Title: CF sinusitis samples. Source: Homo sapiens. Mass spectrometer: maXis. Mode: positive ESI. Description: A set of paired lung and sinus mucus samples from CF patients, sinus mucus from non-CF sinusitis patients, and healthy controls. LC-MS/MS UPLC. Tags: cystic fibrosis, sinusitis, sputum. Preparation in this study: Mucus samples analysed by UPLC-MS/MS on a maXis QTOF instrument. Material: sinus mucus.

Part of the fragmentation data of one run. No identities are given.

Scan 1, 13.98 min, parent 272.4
{116.0, 56}
{140.9, 76}
{186.9, 84}
{198.9, 66}
{207.1, 58}
{208.9, 54}
{214.9, 100}
{221.9, 55}
{239.3, 56}
{251.9, 63}

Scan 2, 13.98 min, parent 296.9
{158.9, 65}
{194.9, 70}
{214.9, 100}
{215.9, 56}
{217.0, 55}
{233.9, 53}
{250.9, 54}
{278.9, 89}
{280.6, 51}
{288.9, 77}

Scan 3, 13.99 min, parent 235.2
{168.9, 100}
{178.9, 65}
{180.9, 44}
{185.9, 59}
{200.9, 51}
{201.9, 68}
{216.9, 56}
{218.9, 75}
{223.0, 41}
{234.9, 80}

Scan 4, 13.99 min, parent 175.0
{117.4, 35}
{125.0, 35}
{134.0, 42}
{134.9, 71}
{139.0, 100}
{141.0, 58}
{143.0, 33}
{159.0, 49}
{160.1, 35}
{175.0, 91}

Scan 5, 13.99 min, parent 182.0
{116.0, 34}
{116.9, 58}
{123.0, 69}
{123.1, 35}
{134.0, 36}
{143.0, 42}
{153.0, 36}
{157.0, 42}
{158.0, 40}
{177.0, 100}

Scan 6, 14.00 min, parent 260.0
{144.0, 20}
{189.9, 18}
{200.9, 49}
{208.4, 18}
{216.9, 27}
{218.9, 100}
{234.9, 21}
{236.9, 56}
{238.0, 23}
{255.0, 40}

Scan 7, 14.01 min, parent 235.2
{121.0, 65}
{153.0, 66}
{157.0, 47}
{164.9, 78}
{168.9, 83}
{171.0, 67}
{183.9, 100}
{200.9, 58}
{201.9, 60}
{234.9, 72}

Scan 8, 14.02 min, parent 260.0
{152.9, 24}
{168.9, 31}
{197.4, 23}
{200.9, 64}
{212.9, 23}
{216.9, 28}
{218.9, 81}
{234.9, 37}
{236.9, 100}
{238.0, 31}

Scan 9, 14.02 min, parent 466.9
{316.9, 62}
{332.9, 73}
{340.1, 66}
{352.9, 99}
{366.9, 66}
{368.9, 92}
{371.8, 63}
{371.9, 96}
{386.9, 74}
{389.8, 100}
